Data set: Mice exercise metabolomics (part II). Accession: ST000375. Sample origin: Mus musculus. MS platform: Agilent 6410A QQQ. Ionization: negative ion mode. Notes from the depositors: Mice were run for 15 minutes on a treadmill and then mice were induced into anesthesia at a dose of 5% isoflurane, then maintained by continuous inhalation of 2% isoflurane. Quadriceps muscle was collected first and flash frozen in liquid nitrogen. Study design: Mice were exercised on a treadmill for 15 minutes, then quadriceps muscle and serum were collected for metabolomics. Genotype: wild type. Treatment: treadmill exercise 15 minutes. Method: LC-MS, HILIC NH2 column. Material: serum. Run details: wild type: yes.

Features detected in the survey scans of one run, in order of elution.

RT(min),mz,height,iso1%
3.27,199.805,1.2e3,-
3.27,330.982,9.9e2,-
3.28,641.462,2.4e3,48
3.28,176.045,2.2e3,-
3.28,195.811,1.7e3,-
3.28,130.994,1.4e3,-
3.28,274.058,1.3e3,-
3.28,796.546,1.2e3,-
3.28,768.537,1.2e3,-
3.28,238.085,9.9e2,-
3.28,136.073,8.5e2,-
3.28,425.363,8.4e2,-
3.28,663.419,8.2e2,-
3.30,569.254,2.5e3,36
3.30,130.992,1.5e3,-
3.30,330.979,1.3e3,-
3.30,280.984,1.2e3,-
3.30,194.990,9.1e2,-
3.32,353.342,1.2e3,-
3.32,653.464,9.5e2,-
3.33,383.143,2.5e3,25
3.33,843.548,1.9e3,-
3.33,197.808,1.8e3,-
3.33,365.342,1.3e3,-
3.33,844.570,9.4e2,-
3.33,178.065,9.3e2,-
3.33,411.352,8.2e2,-
3.35,841.547,2.6e3,-
3.35,134.074,2.2e3,-
3.35,559.270,1.5e3,-
3.35,423.224,1.1e3,-
3.35,260.071,1.1e3,-
3.35,184.019,9.9e2,-
3.37,339.326,2.8e3,27
3.37,165.077,2.2e3,-
3.37,134.895,1.9e3,-
3.37,627.449,1.1e3,-
3.37,437.226,1.1e3,-
3.37,303.199,9.0e2,-
3.37,136.071,8.8e2,-
3.37,326.351,8.5e2,-
3.38,143.042,1.7e3,-
3.38,399.120,1.3e3,-
3.38,272.058,1.2e3,-
3.38,397.333,1.1e3,-
3.38,344.979,1.1e3,-
3.38,736.520,8.6e2,-
3.40,258.075,2.8e3,-
3.40,527.394,1.8e3,41
3.40,280.983,1.6e3,-
3.42,143.039,2.3e3,-
3.42,555.239,1.6e3,41
3.42,563.370,1.4e3,41
3.42,751.533,8.4e2,-
3.43,369.126,3.1e3,22
3.43,222.099,1.6e3,-
3.43,545.256,1.3e3,-
3.43,321.182,1.0e3,-
3.45,219.043,1.3e3,-
3.45,180.989,1.2e3,-
3.47,388.252,1.3e3,-
3.47,430.974,1.0e3,-
3.48,362.236,1.6e3,-
3.48,293.177,1.2e3,-
3.48,513.380,1.1e3,-
3.48,177.042,9.9e2,-
3.48,561.353,9.8e2,-
3.48,417.073,9.4e2,-
3.48,355.116,9.2e2,-
3.50,535.340,2.7e3,32
3.50,151.060,1.7e3,-
3.50,513.374,1.2e3,-
3.50,536.339,1.0e3,-
3.50,793.552,1.0e3,-
3.52,967.518,2.5e3,51
3.52,525.379,1.9e3,39
3.52,312.296,1.7e3,-
3.52,338.312,1.6e3,-
3.52,275.167,1.4e3,31
3.52,386.238,8.8e2,-
3.53,362.239,1.8e3,-
3.53,95.016,8.6e2,-
3.57,134.049,3.1e3,-
3.57,485.348,2.1e3,-
3.57,357.279,1.8e3,32
3.57,323.170,1.6e3,-
3.58,970.519,1.1e3,-
3.58,369.302,1.0e3,-
3.58,211.065,8.4e2,-
3.60,297.278,3.9e3,23
3.60,333.278,2.2e3,23
3.60,141.018,1.9e3,-
3.60,71.015,1.6e3,-
3.60,923.562,1.3e3,-
3.60,242.079,1.1e3,-
3.60,960.483,9.1e2,-
3.60,230.989,9.0e2,-
3.62,313.238,1.4e3,-
3.63,225.081,9.5e2,-
3.63,261.058,8.9e2,-
